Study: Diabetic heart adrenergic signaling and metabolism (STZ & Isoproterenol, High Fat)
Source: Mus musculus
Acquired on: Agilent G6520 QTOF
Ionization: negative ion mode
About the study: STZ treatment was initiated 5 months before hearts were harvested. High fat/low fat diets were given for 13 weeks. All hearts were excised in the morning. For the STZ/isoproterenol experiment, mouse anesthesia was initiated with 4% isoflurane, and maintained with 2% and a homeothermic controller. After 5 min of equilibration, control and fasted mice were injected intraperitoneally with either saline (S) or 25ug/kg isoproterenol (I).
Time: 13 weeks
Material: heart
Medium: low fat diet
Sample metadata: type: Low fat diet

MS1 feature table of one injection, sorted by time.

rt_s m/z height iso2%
136 695.485 1.1e3 -
136 1163.218 9.6e2 -
136 779.529 9.1e2 -
136 1161.950 8.4e2 -
137 551.305 2.2e3 -
137 1121.657 2.2e3 -
137 752.537 1.2e3 -
137 714.553 9.3e2 -
138 959.937 4.2e3 -
138 841.935 3.7e3 -
138 688.562 2.2e3 -
138 1112.946 2.0e3 -
138 691.948 1.3e3 -
138 1009.967 1.2e3 -
138 877.915 1.1e3 -
138 745.894 9.1e2 -
139 757.523 3.8e3 56
139 711.539 3.7e3 46
139 733.517 3.3e3 -
139 668.548 3.1e3 -
139 991.916 2.4e3 48
139 709.523 2.0e3 -
139 700.574 2.0e3 -
139 645.529 1.6e3 -
139 1121.979 1.4e3 -
139 938.959 1.2e3 -
139 613.873 1.1e3 -
139 824.951 9.9e2 -
140 635.183 2.4e3 -
140 735.531 1.4e3 -
140 698.561 1.3e3 -
140 697.507 1.1e3 -
141 641.532 4.1e3 -
141 136.883 3.2e3 -
141 711.911 2.3e3 -
141 669.534 2.3e3 -
141 1159.953 2.0e3 -
141 323.059 1.5e3 -
141 701.553 1.4e3 -
141 637.182 1.4e3 -
141 737.536 1.1e3 -
141 135.885 1.1e3 -
141 647.564 1.0e3 -
141 663.473 9.8e2 -
141 615.875 9.3e2 -
142 93.028 4.3e3 -
142 321.061 3.5e3 -
142 395.078 1.7e3 -
142 515.129 1.1e3 -
142 247.035 8.0e2 -
143 367.227 4.2e3 -
143 357.091 3.1e3 -
143 519.089 2.0e3 -
143 205.023 1.4e3 -
144 331.251 3.6e3 -
144 146.072 2.2e3 -
144 516.280 2.1e3 -
144 838.524 1.4e3 -
144 217.107 1.1e3 -
144 546.286 9.3e2 -
145 513.206 4.2e3 -
145 1127.636 3.2e3 -
145 600.305 3.2e3 -
145 632.336 2.7e3 -
145 574.295 2.7e3 -
145 564.326 2.2e3 -
145 271.087 1.9e3 -
145 485.245 1.8e3 -
145 1016.557 1.8e3 -
145 253.204 1.6e3 -
145 654.345 1.4e3 -
145 1014.549 1.4e3 -
145 614.291 1.4e3 -
145 1001.547 1.3e3 -
145 515.281 1.2e3 -
145 503.272 1.2e3 -
145 305.230 9.1e2 -
146 1103.674 4.0e3 -
146 520.316 3.8e3 -
146 1004.563 3.8e3 39
146 550.292 3.5e3 -
146 990.548 3.4e3 49
146 295.213 3.4e3 -
146 518.297 3.2e3 -
146 952.532 3.2e3 -
146 500.337 3.1e3 -
146 576.305 3.1e3 -
146 460.236 3.0e3 -
146 125.026 2.6e3 -
146 1002.548 2.6e3 -
146 1018.575 2.3e3 -
146 242.069 2.1e3 -
146 407.200 2.1e3 -
146 544.300 2.0e3 -
146 778.553 1.7e3 -
146 966.550 1.5e3 -
146 489.217 1.3e3 -
146 994.574 1.2e3 -
146 896.533 9.6e2 -
146 1047.606 8.3e2 -
147 918.550 3.9e3 -
147 224.057 3.6e3 -
147 570.322 3.1e3 -
147 954.546 2.6e3 -
147 124.993 2.5e3 -
147 944.563 2.5e3 -
147 942.552 2.3e3 -
147 534.291 2.0e3 -
147 972.593 1.8e3 -
147 970.578 1.5e3 -
147 519.268 1.5e3 -
147 594.342 1.3e3 -
147 271.213 1.1e3 -
147 678.325 1.0e3 -
147 1185.688 9.7e2 -
147 527.284 9.5e2 -
147 916.547 9.4e2 -
147 744.524 9.2e2 -
147 986.608 8.6e2 -
147 888.529 8.5e2 -
147 545.286 8.1e2 -
148 479.279 4.2e3 -
148 496.262 3.4e3 -
148 492.288 3.2e3 -
148 478.277 2.6e3 -
148 957.565 2.2e3 -
148 451.259 1.6e3 -
148 636.333 1.5e3 -
148 982.573 1.0e3 -
148 78.953 1.0e3 -
148 449.244 9.3e2 -
148 640.318 8.6e2 -
149 634.357 3.2e3 -
149 296.067 3.2e3 -
149 356.086 3.2e3 -
149 610.378 3.1e3 -
149 332.043 2.7e3 -
149 974.607 2.7e3 -
149 465.272 2.3e3 -
149 526.292 2.0e3 -
149 241.170 1.8e3 -
149 419.238 1.6e3 -
149 423.235 1.6e3 -
149 469.223 1.2e3 -
149 267.183 1.0e3 -
149 336.311 9.1e2 -
149 452.262 8.9e2 -
149 334.039 8.8e2 -
150 618.316 3.8e3 -
151 431.198 2.8e3 -
151 588.240 2.0e3 -
151 572.320 1.9e3 -
151 612.355 1.9e3 -
151 215.151 1.3e3 -
151 485.239 1.3e3 -
152 495.203 2.7e3 -
152 616.277 2.4e3 -
152 467.175 2.2e3 -
152 509.221 1.6e3 -
152 493.187 1.6e3 -
152 497.199 1.2e3 -
153 794.917 1.1e3 -
153 844.915 8.0e2 -
154 880.529 1.1e3 -
154 367.223 9.7e2 -
154 132.991 9.6e2 -
154 894.911 8.4e2 -
155 112.040 2.7e3 -
155 227.055 2.0e3 -
155 635.183 1.7e3 -
155 187.123 1.1e3 -
155 530.944 1.1e3 -
155 391.261 1.0e3 -
155 819.583 9.4e2 -
155 222.086 8.5e2 -
155 199.025 8.1e2 -
156 263.031 4.2e3 -
156 856.511 1.1e3 -
156 819.564 1.0e3 -
157 265.026 1.7e3 -
157 832.490 1.5e3 -
157 822.545 1.4e3 -
157 579.315 1.0e3 -
157 858.503 9.0e2 -
158 856.502 1.2e3 -
158 852.480 1.2e3 -
158 800.523 8.5e2 -
158 165.069 8.0e2 -
159 154.937 1.6e3 -
159 498.908 1.5e3 -
159 842.460 8.8e2 -
159 825.476 8.5e2 -
160 277.105 1.2e3 -
160 263.096 1.1e3 -
160 833.488 9.3e2 -
160 116.955 9.0e2 -
161 826.463 1.6e3 -
161 777.517 1.1e3 -
161 538.273 8.7e2 -
162 870.497 9.6e2 -
162 828.474 9.3e2 -
163 810.468 1.5e3 -
163 836.479 1.4e3 -
163 168.972 1.3e3 -
163 834.480 1.3e3 -
163 850.474 9.7e2 -
163 255.074 8.4e2 -
164 301.006 2.5e3 -
165 580.319 1.4e3 -
165 322.976 1.4e3 -
165 303.005 1.0e3 -
165 505.169 8.4e2 -
166 824.474 1.6e3 -
166 854.488 1.6e3 -
166 152.026 1.5e3 -
166 245.055 1.4e3 -
166 812.475 1.1e3 -
166 514.275 1.1e3 -
167 112.043 2.9e3 -
167 283.095 1.2e3 -
167 606.311 1.2e3 -
167 258.907 9.6e2 -
168 302.047 1.0e3 -
168 637.182 9.4e2 -
169 495.097 1.6e3 -
169 555.318 1.1e3 -
170 582.344 3.1e3 -
170 200.045 2.5e3 -
170 642.172 1.5e3 -
170 401.084 1.0e3 -
171 110.017 4.0e3 -
171 282.025 2.9e3 -
171 248.960 1.3e3 -
171 1019.574 1.0e3 -
171 803.537 8.1e2 -
172 640.172 2.6e3 -
172 271.081 1.1e3 -
173 598.188 3.3e3 -
173 600.198 2.6e3 -
173 1129.466 8.7e2 -
173 824.492 8.0e2 -
174 329.232 4.3e3 -
174 578.229 2.4e3 -
174 1087.482 1.2e3 53
174 604.200 9.9e2 -
174 309.206 8.8e2 -
175 165.066 1.2e3 -
175 562.222 9.4e2 -
176 522.242 3.5e3 -
176 1047.516 2.1e3 -
176 606.259 2.0e3 -
176 987.549 1.7e3 -
176 309.132 1.2e3 -
176 968.461 1.1e3 -
176 665.274 8.7e2 -
176 409.232 8.4e2 -
177 214.036 2.3e3 -
177 961.543 2.0e3 -
177 479.165 1.7e3 -
177 300.185 1.2e3 -
177 271.085 1.0e3 -
177 1023.513 9.9e2 -
178 460.264 3.8e3 -
178 558.215 3.5e3 82
178 321.195 1.8e3 -
178 164.054 9.0e2 -
178 407.138 8.5e2 -
179 1001.528 3.3e3 -
179 504.286 2.9e3 -
179 140.009 2.0e3 -
179 351.204 1.2e3 -
179 989.557 1.1e3 -
179 963.550 1.0e3 70
179 640.177 9.5e2 -
179 179.169 8.1e2 -
180 979.542 2.8e3 -
180 307.180 2.5e3 -
180 395.234 1.1e3 -
180 999.517 1.1e3 -
180 458.244 1.1e3 -
181 977.529 2.8e3 -
181 337.190 2.3e3 -
181 381.219 2.3e3 -
181 168.978 2.0e3 -
181 498.241 1.7e3 -
181 915.546 1.2e3 -
181 439.261 1.0e3 -
181 222.084 9.9e2 -
181 218.974 8.0e2 -
182 506.304 4.2e3 -
182 959.576 3.6e3 -
182 241.061 2.9e3 -
182 981.557 2.7e3 64
182 560.228 1.8e3 -
182 168.976 1.7e3 -
182 367.212 1.6e3 -
182 937.535 1.2e3 98
182 584.328 1.1e3 -
182 475.251 1.0e3 -
183 534.220 2.1e3 -
183 223.071 1.8e3 -
183 931.547 1.7e3 -
183 953.528 1.6e3 -
183 917.564 1.6e3 -
183 724.353 1.2e3 -
183 520.237 1.2e3 -
183 929.532 1.1e3 -
183 943.578 9.8e2 -
183 469.266 8.0e2 -
184 961.587 4.0e3 22
184 933.561 3.3e3 -
184 957.558 2.5e3 -
184 955.542 2.2e3 -
184 451.255 1.8e3 -
184 233.064 1.8e3 -
184 323.174 1.6e3 -
184 552.203 1.2e3 -
184 120.031 9.2e2 -
184 199.027 8.6e2 -
185 474.241 3.4e3 -
185 494.222 1.9e3 -
185 596.201 1.2e3 -
185 455.260 1.2e3 -
185 435.197 1.0e3 -
185 936.542 9.3e2 -
185 912.502 9.2e2 -
186 554.220 2.0e3 -
186 465.114 1.0e3 -
186 518.245 8.5e2 -
187 353.188 3.6e3 -
187 279.147 3.5e3 -
187 397.207 2.2e3 -
187 318.966 1.9e3 -
187 905.529 1.1e3 -
187 441.231 1.1e3 -
187 542.263 9.6e2 -
189 709.346 3.0e3 19
189 494.301 2.6e3 -
189 349.189 2.3e3 -
189 558.307 1.1e3 -
190 213.113 2.2e3 -
190 541.251 1.5e3 -
190 598.203 9.2e2 -
190 820.523 8.4e2 -
191 554.320 1.6e3 -
191 509.201 1.1e3 -
191 636.189 9.2e2 -
191 271.038 8.8e2 -
191 288.150 8.3e2 -
192 269.040 2.7e3 -
192 172.948 2.1e3 -
192 556.283 1.3e3 -
192 135.040 1.2e3 -
192 837.505 8.3e2 -
192 616.340 8.0e2 -
193 569.232 2.1e3 -
193 468.289 1.8e3 -
193 60.989 1.2e3 -
193 508.318 1.0e3 -
194 727.431 1.6e3 -
194 778.478 1.4e3 -
195 287.147 3.6e3 -
195 143.035 2.3e3 -
195 383.124 1.7e3 -
195 815.467 1.6e3 -
195 391.268 1.4e3 -
195 141.008 1.2e3 -
195 806.492 9.0e2 -
195 759.534 8.6e2 -
196 268.969 3.9e3 -
196 168.057 2.3e3 -
196 263.103 2.1e3 -
196 289.126 1.7e3 -
196 558.293 1.0e3 -
196 614.482 1.0e3 -
196 197.017 8.6e2 -
196 735.493 8.2e2 -
197 303.196 1.1e3 -
197 820.550 8.3e2 -
198 824.487 1.6e3 -
198 555.221 1.4e3 -
198 837.514 1.0e3 -
199 223.070 2.0e3 -
199 271.086 1.4e3 -
199 130.984 8.3e2 -
200 369.108 2.4e3 -
200 812.479 2.0e3 -
200 492.318 1.1e3 -
201 446.320 1.8e3 -
201 418.280 1.5e3 -
202 445.349 2.1e3 -
202 912.534 1.9e3 -
202 769.516 1.3e3 -
202 434.219 1.0e3 -
202 223.019 8.7e2 -
202 371.109 8.1e2 -
203 391.258 3.8e3 -
203 836.509 1.9e3 -
203 165.063 1.1e3 -
203 146.019 9.9e2 -
